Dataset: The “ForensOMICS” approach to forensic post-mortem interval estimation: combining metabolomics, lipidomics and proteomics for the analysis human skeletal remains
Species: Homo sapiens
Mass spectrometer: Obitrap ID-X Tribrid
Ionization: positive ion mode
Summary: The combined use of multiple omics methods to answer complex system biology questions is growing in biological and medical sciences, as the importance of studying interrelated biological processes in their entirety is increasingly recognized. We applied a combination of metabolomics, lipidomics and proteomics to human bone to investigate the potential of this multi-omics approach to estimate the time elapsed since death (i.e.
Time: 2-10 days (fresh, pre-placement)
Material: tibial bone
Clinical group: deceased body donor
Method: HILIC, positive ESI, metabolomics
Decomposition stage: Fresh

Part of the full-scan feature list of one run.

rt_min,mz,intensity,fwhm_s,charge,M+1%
3.57,506.3913,6.4e4,20,-,-
3.57,564.0701,6.4e4,3,-,-
3.57,150.0579,5.1e4,6,-,-
3.57,611.0517,5.1e4,8,-,-
3.57,469.8614,5.0e4,15,-,-
3.57,496.3032,5.0e4,5,-,-
3.58,777.5418,2.2e5,23,1,31
3.58,314.1701,1.0e5,9,-,-
3.58,643.4043,9.9e4,13,2,102
3.58,687.9317,8.3e4,6,-,-
3.58,822.0698,7.8e4,5,-,-
3.58,584.3548,6.3e4,6,-,-
3.58,540.3289,5.3e4,12,-,-
3.58,331.2080,5.0e4,4,-,-
3.59,295.1368,3.4e5,8,1,15
3.59,813.5707,2.9e5,10,-,-
3.59,344.2273,2.8e5,21,1,12
3.59,601.9395,2.8e5,26,-,-
3.59,564.3573,2.1e5,20,1,30
3.59,860.6641,1.7e5,13,-,-
3.59,668.4802,1.5e5,12,-,-
3.59,187.0571,1.3e5,6,-,-
3.59,482.4041,1.3e5,27,-,-
3.59,621.3916,1.1e5,6,-,-
3.59,920.6848,1.0e5,24,-,-
3.59,949.7197,9.8e4,19,-,-
3.59,164.0734,9.0e4,5,-,-
3.59,836.5866,8.8e4,9,-,-
3.59,640.5341,8.8e4,25,1,46
3.59,179.9696,8.7e4,5,-,-
3.59,638.9711,8.6e4,6,-,-
3.59,596.5080,8.5e4,27,-,-
3.59,518.3158,8.2e4,5,-,-
3.59,964.7115,8.2e4,10,-,-
3.59,140.0814,8.1e4,5,-,-
3.59,562.3412,7.6e4,6,2,53
3.59,902.1241,7.6e4,14,-,-
3.59,628.3812,6.8e4,7,-,-
3.59,797.4957,6.6e4,4,-,-
3.59,540.8303,6.3e4,5,-,-
3.59,452.3938,5.8e4,20,-,-
3.59,606.3678,5.5e4,5,-,-
3.59,140.0701,5.3e4,13,-,-
3.59,556.4403,5.2e4,30,-,-
3.59,685.5636,5.0e4,5,-,-
3.59,597.7495,5.0e4,30,-,-
3.59,229.1652,5.0e4,4,-,-
3.60,149.0228,8.7e4,24,-,-
3.60,173.4598,8.4e4,5,-,-
3.60,445.2873,6.1e4,15,2,45
3.60,407.1907,5.1e4,7,-,-
3.60,116.1065,5.0e4,4,-,-
3.62,174.1231,3.7e5,5,-,-
3.62,215.1020,1.1e5,5,-,-
3.62,242.1743,5.4e4,4,-,-
3.63,237.0839,2.3e5,4,-,-
3.63,229.1176,1.2e5,7,-,-
3.63,251.1746,1.1e5,5,-,-
3.63,205.9614,6.4e4,11,-,-
3.64,251.0995,3.2e5,4,1,11
3.64,393.2092,1.9e5,7,-,-
3.64,349.1826,1.8e5,9,1,18
3.64,357.2239,1.3e5,7,-,-
3.64,465.1946,8.7e4,4,-,-
3.64,569.3125,7.5e4,6,-,-
3.64,453.2090,7.4e4,9,-,-
3.64,365.1569,7.1e4,7,-,-
3.64,395.1531,5.6e4,5,-,-
3.64,380.1908,5.5e4,7,-,-
3.64,613.3387,5.2e4,8,-,-
3.64,323.1683,5.1e4,3,-,-
3.64,451.1791,5.1e4,5,-,-
3.65,321.1524,3.0e5,6,1,17
3.65,281.1235,1.0e5,4,-,-
3.66,299.1705,1.4e5,9,-,-
3.66,226.0679,1.2e5,7,-,-
3.66,475.3245,1.0e5,5,-,-
3.66,236.1005,5.4e4,5,-,-
3.67,289.1861,2.4e5,6,1,15
3.67,290.1102,1.5e5,5,-,-
3.67,269.0889,9.3e4,5,-,-
3.67,177.9665,7.8e4,9,-,-
3.67,172.0962,5.4e4,5,-,-
3.68,525.2867,9.1e4,7,1,29
3.68,237.9987,6.5e4,8,-,-
3.68,664.4346,5.1e4,3,2,74
3.68,730.4739,5.0e4,5,-,-
3.69,322.1364,1.9e5,5,1,12
3.69,268.1282,7.9e4,9,-,-
3.69,409.1829,7.4e4,7,-,-
3.69,642.4213,5.9e4,5,-,-
3.70,497.2350,6.9e4,6,-,-
3.70,337.1490,5.7e4,6,-,-
3.70,197.1278,5.0e4,7,-,-
3.71,573.8483,3.5e5,8,1,16
3.71,305.1561,2.3e5,7,-,-
3.71,300.1544,2.1e5,6,-,-
3.71,217.1539,1.8e5,5,-,-
3.71,437.2350,1.6e5,9,-,-
3.71,215.1747,1.5e5,5,-,-
3.71,261.1300,1.4e5,8,-,-
3.71,524.3706,1.3e5,8,1,25
3.71,217.1041,1.3e5,8,-,-
3.71,307.1367,1.3e5,5,-,-
3.71,481.2608,1.3e5,9,-,-
3.71,206.1744,1.2e5,4,-,-
3.71,167.0785,1.2e5,9,-,-
3.71,242.1127,1.2e5,29,-,-
3.71,188.1275,1.1e5,6,-,-
3.71,219.9882,1.0e5,8,-,-
3.71,225.1226,9.5e4,5,-,-
3.71,211.1434,9.2e4,8,-,-
3.71,262.1154,9.1e4,9,-,-
3.71,527.8427,8.0e4,9,-,-
3.71,480.3439,7.9e4,6,-,-
3.71,285.1548,7.9e4,5,-,-
3.71,511.8217,7.6e4,9,-,-
3.71,571.8529,7.1e4,6,-,-
3.71,122.0708,6.1e4,5,-,-
3.71,225.0844,6.1e4,5,-,-
3.71,541.2606,5.7e4,7,-,-
3.71,596.3760,5.4e4,4,-,-
3.71,124.0752,5.2e4,11,-,-
3.71,343.2082,5.0e4,5,-,-
3.72,252.0947,1.2e5,6,-,-
3.73,141.0654,2.1e5,5,-,-
3.73,244.1284,9.9e4,5,-,-
3.73,158.1283,9.4e4,5,-,-
3.74,114.1022,1.6e5,5,-,-
3.75,308.1208,1.1e5,6,-,-
3.75,336.1521,7.5e4,5,-,-
3.75,286.1389,7.3e4,5,-,-
3.75,522.3543,6.6e4,6,-,-
3.76,173.4598,1.6e5,4,-,-
3.76,128.0702,5.3e4,5,-,-
3.77,105.0695,5.8e4,5,-,-
3.77,310.1367,5.3e4,7,-,-
3.78,135.0912,9.9e4,4,-,-
3.78,240.1335,7.1e4,11,-,-
3.78,236.0910,6.7e4,6,-,-
3.78,385.2078,5.3e4,8,-,-
3.80,279.1056,6.1e4,5,-,-
3.83,166.0970,2.2e5,5,-,-
3.83,249.0839,7.5e4,11,-,-
3.84,152.1065,8.0e4,5,-,-
3.85,186.1231,1.1e5,4,-,-
3.85,621.7686,8.9e4,3,-,-
3.85,524.4507,6.5e4,11,-,-
3.85,493.2914,6.0e4,9,-,-
3.85,464.2984,5.2e4,6,3,62
3.86,215.1747,3.4e5,5,1,13
3.86,145.0966,2.6e5,29,-,-
3.86,242.1490,6.3e4,6,-,-
3.86,123.0912,6.1e4,4,-,-
3.86,110.0596,5.9e4,6,-,-
3.86,817.6416,5.5e4,5,-,-
3.86,315.2632,5.2e4,5,-,-
3.86,145.1330,5.0e4,4,-,-
3.87,142.1221,2.4e5,4,-,-
3.87,217.1539,1.4e5,6,-,-
3.87,511.3017,5.3e4,7,-,-
3.88,506.2593,1.1e5,6,1,30
3.89,142.0970,1.6e5,5,-,-
3.89,113.1069,1.3e5,6,-,-
3.90,207.1596,5.0e4,4,-,-
3.92,244.1283,1.4e5,5,-,-
3.92,185.0914,8.9e4,10,-,-
3.92,112.0613,8.3e4,4,-,-
3.93,226.1178,2.2e5,11,-,-
3.93,370.2080,2.0e5,10,1,19
3.93,209.0913,1.7e5,5,-,-
3.93,592.4173,1.4e5,3,-,-
3.93,309.1524,1.4e5,6,-,-
3.93,229.1175,1.3e5,12,-,-
3.93,905.6924,1.2e5,3,-,-
3.93,125.1068,1.2e5,5,-,-
3.93,196.1050,1.1e5,4,-,-
3.93,182.0805,9.0e4,8,-,-
3.93,270.1439,8.5e4,6,-,-
3.93,593.0864,8.4e4,5,-,-
3.93,157.0966,7.8e4,5,-,-
3.93,411.2230,7.7e4,13,-,-
3.93,321.1536,7.6e4,4,-,-
3.93,843.5801,7.5e4,13,-,-
3.93,444.2442,7.3e4,7,-,-
3.93,496.4194,6.5e4,9,-,-
3.93,334.2213,6.3e4,5,-,-
3.93,343.1369,6.0e4,5,-,-
3.93,254.1110,5.9e4,7,-,-
3.93,245.0945,5.8e4,4,-,-
3.93,225.0861,5.7e4,6,-,-
3.93,533.8406,5.7e4,18,-,-
3.93,259.1391,5.6e4,8,-,-
3.93,773.6153,5.6e4,22,-,-
3.93,455.2604,5.6e4,9,-,-
3.93,371.2272,5.5e4,12,-,-
3.93,477.2420,5.4e4,5,-,-
3.93,540.4452,5.2e4,17,-,-
3.93,244.1535,5.1e4,5,-,-
3.94,251.0993,3.3e5,8,1,12
3.94,201.1226,2.0e5,5,-,-
3.94,146.1170,1.8e5,5,-,-
3.94,200.1023,1.7e5,5,-,-
3.94,183.0757,1.6e5,6,-,-
3.94,457.2395,1.1e5,6,-,-
3.94,182.0918,9.9e4,5,-,-
3.94,337.1472,7.2e4,7,-,-
3.94,248.0997,6.8e4,5,-,-
3.94,155.0809,6.3e4,7,-,-
3.94,582.0352,5.6e4,18,-,-
3.94,274.1387,5.5e4,7,-,-
3.95,174.0867,2.4e5,5,-,-
3.95,296.1209,1.3e5,7,-,-
3.95,139.0497,7.2e4,7,-,-
3.95,426.1975,5.2e4,6,-,-
3.96,393.1932,8.4e4,8,-,-
3.96,328.1686,6.3e4,5,-,-
3.97,344.1920,1.5e5,6,-,-
3.97,528.1245,7.2e4,5,-,-
3.98,396.2233,1.7e5,5,-,-
3.98,550.1063,1.0e5,4,-,-
3.99,185.1390,3.2e5,4,-,-
3.99,181.0577,3.2e5,5,-,-
3.99,361.1086,3.1e5,6,1,14
3.99,116.0701,2.9e5,6,-,-
3.99,601.9393,2.8e5,7,2,39
3.99,141.0653,2.4e5,5,-,-
3.99,307.1388,1.9e5,5,-,-
3.99,173.4597,1.8e5,2,-,-
3.99,203.0396,1.7e5,8,-,-
3.99,250.1154,1.6e5,4,-,-
3.99,418.2053,1.4e5,5,-,-
3.99,114.0545,1.4e5,5,-,-
3.99,320.1206,1.4e5,5,-,-
3.99,280.1259,1.3e5,5,-,-
3.99,300.1906,1.3e5,4,-,-
3.99,378.1761,1.3e5,5,-,-
3.99,317.1444,1.3e5,5,-,-
3.99,298.1387,1.2e5,6,-,-
3.99,418.1690,1.2e5,5,-,-
3.99,436.2158,1.2e5,5,-,-
3.99,477.3085,1.1e5,3,-,-
3.99,353.1810,1.1e5,11,-,-
3.99,140.0524,1.1e5,4,-,-
3.99,684.5597,1.1e5,3,-,-
3.99,728.5862,1.0e5,4,1,53
3.99,256.1283,8.9e4,8,-,-
3.99,800.5573,8.7e4,2,-,-
3.99,552.4815,8.6e4,4,-,-
3.99,295.1367,8.4e4,6,-,-
3.99,529.2964,8.3e4,3,-,-
3.99,349.1826,8.3e4,4,-,-
3.99,305.1560,8.2e4,2,-,-
3.99,256.1646,8.1e4,5,-,-
3.99,512.4142,7.4e4,4,-,-
3.99,423.2741,7.4e4,7,-,-
3.99,583.4081,7.2e4,4,-,-
3.99,369.2127,7.1e4,5,-,-
3.99,121.0392,7.1e4,5,-,-
3.99,841.5203,6.8e4,8,-,-
3.99,383.0909,6.7e4,8,-,-
3.99,199.1070,6.7e4,9,-,-
3.99,753.9706,6.6e4,9,-,-
3.99,480.4249,6.5e4,2,-,-
3.99,363.1632,6.5e4,7,-,-
3.99,370.0566,6.5e4,4,-,-
3.99,228.2314,6.4e4,2,-,-
3.99,433.2049,6.3e4,6,-,-
3.99,822.5707,6.2e4,10,-,-
3.99,339.1267,6.1e4,5,-,-
3.99,924.1368,5.9e4,12,-,-
3.99,365.1427,5.9e4,5,-,-
3.99,815.0754,5.8e4,4,-,-
3.99,740.4620,5.8e4,7,-,-
3.99,264.0945,5.7e4,7,-,-
3.99,690.9951,5.6e4,2,-,-
3.99,356.1918,5.6e4,8,-,-
3.99,653.4114,5.6e4,6,-,-
3.99,454.2765,5.5e4,3,-,-
3.99,429.2449,5.4e4,7,-,-
3.99,611.0515,5.2e4,8,-,-
3.99,228.1587,5.2e4,4,-,-
3.99,833.6354,5.1e4,4,-,-
3.99,551.2787,5.1e4,3,-,-
3.99,428.0142,5.0e4,5,-,-
3.99,921.6882,5.0e4,4,-,-
3.99,241.1174,5.0e4,6,-,-
4.00,266.1102,2.9e5,5,-,-
4.00,228.1334,1.5e5,6,-,-
4.00,198.1230,7.4e4,6,-,-
4.00,511.3259,7.0e4,5,-,-
4.00,660.9840,6.9e4,21,-,-
4.00,341.1809,5.4e4,5,-,-
4.00,240.1334,5.4e4,5,-,-
4.00,156.1378,5.2e4,3,-,-
4.00,346.2579,5.1e4,11,-,-
4.01,797.4952,7.5e4,7,2,62
4.01,538.3437,5.5e4,16,-,-
4.02,103.1054,3.1e5,2,-,-
4.03,131.0810,1.1e5,5,-,-
4.03,226.0678,6.0e4,5,-,-
4.05,103.0992,1.1e5,5,-,-
4.05,382.2078,6.0e4,7,-,-
4.05,596.3758,5.4e4,17,-,-
4.06,180.0873,8.6e4,6,-,-
4.06,280.0893,5.1e4,4,-,-
4.07,764.5467,6.0e4,4,-,-
4.08,101.0592,2.8e5,2,-,-
4.09,160.1145,2.5e5,6,-,-
4.09,158.0242,2.0e5,5,-,-
4.09,293.2425,1.1e5,11,-,-
4.09,210.0841,8.2e4,3,-,-
4.09,142.1221,5.9e4,5,-,-
4.09,482.2597,5.8e4,5,-,-
4.09,119.0156,5.3e4,3,-,-
4.10,173.4598,2.0e5,4,-,-
4.10,274.1387,8.3e4,4,-,-
4.11,756.0305,3.1e5,15,2,53
4.11,643.4042,2.6e5,12,-,-
4.11,505.8898,2.4e5,15,-,-
4.11,548.3916,2.2e5,17,-,-
4.11,161.1144,2.1e5,5,-,-
4.11,814.5736,2.0e5,8,-,-
4.11,608.3833,1.9e5,32,-,-
4.11,668.4804,1.9e5,9,-,-
4.11,159.5384,1.7e5,4,-,-
4.11,552.3502,1.6e5,6,-,-
4.11,141.1129,1.5e5,5,-,-
4.11,621.8925,1.5e5,3,-,-
4.11,788.6069,1.4e5,3,-,-
4.11,832.6329,1.4e5,6,-,-
4.11,483.3755,1.3e5,8,-,-
4.11,555.3518,1.3e5,9,-,-
4.11,567.0253,1.3e5,9,3,128
4.11,821.5684,1.3e5,7,-,-
4.11,640.5337,1.2e5,6,-,-
4.11,744.5811,1.2e5,6,-,-
4.11,580.4279,1.2e5,16,-,-
4.11,593.0862,1.1e5,5,-,-
4.11,696.4354,1.1e5,15,-,-
4.11,771.0499,1.1e5,5,-,-
4.11,493.9835,1.1e5,4,-,-
4.11,964.7119,1.1e5,6,-,-
4.11,700.5539,1.0e5,5,-,-
4.11,949.7201,1.0e5,7,-,-
4.11,638.9712,9.5e4,6,-,-
4.11,858.5997,9.4e4,6,-,-
4.11,568.7331,9.4e4,6,-,-
4.11,539.0480,9.2e4,8,-,-
4.11,993.7457,9.1e4,8,-,-
4.11,159.5357,8.9e4,5,-,-
4.11,844.0825,8.5e4,6,-,-
4.11,583.0734,8.0e4,5,-,-
4.11,349.1826,8.0e4,7,-,-
4.11,332.3302,7.6e4,5,-,-
4.11,572.9319,7.3e4,6,-,-
4.11,666.4664,7.2e4,6,-,-
4.11,902.1250,6.9e4,7,-,-
4.11,640.4023,6.0e4,5,-,-
4.11,584.4704,5.9e4,5,-,-
4.11,627.4345,5.7e4,7,-,-
4.11,242.1489,5.5e4,3,-,-
4.11,436.3988,5.4e4,8,-,-
4.12,563.4013,1.7e5,9,-,-
4.12,599.3779,1.4e5,18,-,-
4.12,728.5861,1.3e5,6,-,-
4.12,578.4121,1.2e5,8,-,-
4.12,332.1264,1.1e5,4,-,-
4.12,836.5866,1.1e5,5,-,-
4.12,160.6835,8.7e4,3,-,-
4.12,549.0604,8.0e4,7,-,-
4.12,469.3597,7.8e4,5,-,-
4.12,555.3122,7.7e4,8,-,-
4.12,866.0960,7.5e4,4,-,-
4.12,415.2180,6.3e4,7,-,-
4.12,656.5288,6.3e4,16,-,-
4.12,636.4436,6.1e4,17,-,-
4.12,420.4037,5.7e4,3,-,-
4.13,638.4697,2.7e5,5,-,-
4.13,687.4302,2.1e5,5,-,-
4.13,777.5420,2.1e5,6,2,104
4.13,792.5606,2.0e5,13,-,-
4.13,799.5546,2.0e5,6,2,67
4.13,731.4563,1.9e5,5,-,-
4.13,860.6639,1.8e5,12,1,62
4.13,300.1544,1.8e5,18,-,-
4.13,709.4432,1.7e5,6,2,111
4.13,508.3243,1.7e5,5,-,-
4.13,513.8872,1.5e5,22,-,-
4.13,522.9994,1.4e5,8,-,-
4.13,820.0114,1.4e5,3,-,-
4.13,797.4953,1.3e5,5,2,77
4.13,880.1110,1.3e5,9,-,-
4.13,558.4157,1.2e5,5,-,-
4.13,491.8745,1.2e5,16,-,-
4.13,538.0092,1.1e5,4,-,-
4.13,445.2873,1.1e5,4,-,-
4.13,705.0103,1.1e5,5,-,-
4.13,622.1029,1.1e5,17,-,-
4.13,727.0234,1.0e5,3,-,-
